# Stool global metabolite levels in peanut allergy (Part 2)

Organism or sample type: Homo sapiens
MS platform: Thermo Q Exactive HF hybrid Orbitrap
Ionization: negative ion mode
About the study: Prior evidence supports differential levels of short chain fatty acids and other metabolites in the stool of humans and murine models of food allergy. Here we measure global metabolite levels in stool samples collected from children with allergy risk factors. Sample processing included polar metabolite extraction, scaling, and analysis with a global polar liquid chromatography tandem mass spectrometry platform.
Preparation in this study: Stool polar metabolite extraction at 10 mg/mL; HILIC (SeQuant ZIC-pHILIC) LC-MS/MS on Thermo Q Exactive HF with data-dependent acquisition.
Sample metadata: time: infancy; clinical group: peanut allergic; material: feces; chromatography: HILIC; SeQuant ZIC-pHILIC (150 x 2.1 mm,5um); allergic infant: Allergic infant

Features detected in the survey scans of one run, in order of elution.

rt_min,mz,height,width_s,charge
3.20,375.1846,1.8e5,16,-
3.20,155.1072,1.7e5,13,-
3.20,245.5687,1.7e5,16,-
3.20,165.0405,1.4e5,13,-
3.20,260.1070,1.4e5,21,2
3.20,304.1331,1.1e5,15,-
3.20,310.0987,1.0e5,27,2
3.20,223.1815,1.0e5,18,-
3.20,121.0287,1.0e5,33,-
3.20,568.3037,7.6e4,23,-
3.20,569.2026,5.6e4,20,-
3.20,258.1173,5.4e4,7,-
3.20,182.0089,5.1e4,8,-
3.20,387.1850,5.1e4,8,-
3.20,199.1336,4.8e4,14,-
3.20,123.9014,4.6e4,29,-
3.22,485.3274,1.8e5,21,1
3.22,387.2543,1.3e5,20,1
3.22,185.1114,1.3e5,12,-
3.22,427.2164,1.2e5,16,-
3.22,418.2135,1.0e5,15,-
3.22,276.1466,8.7e4,15,2
3.22,487.2366,8.7e4,13,-
3.22,245.9359,8.7e4,13,-
3.22,431.2108,8.6e4,20,-
3.22,287.2229,8.0e4,13,-
3.22,517.2840,7.4e4,12,-
3.22,471.3471,5.9e4,18,-
3.22,200.0963,5.5e4,22,-
3.22,678.2857,5.2e4,15,-
3.22,270.6222,5.1e4,10,-
3.22,433.3325,4.3e4,14,-
3.22,169.1231,4.2e4,12,-
3.25,262.1228,2.6e5,20,2
3.25,287.6118,2.4e5,19,2
3.25,447.3117,1.9e5,20,1
3.25,342.2395,1.6e5,12,-
3.25,264.1383,1.4e5,23,-
3.25,297.0617,1.4e5,13,-
3.25,301.2021,1.2e5,19,-
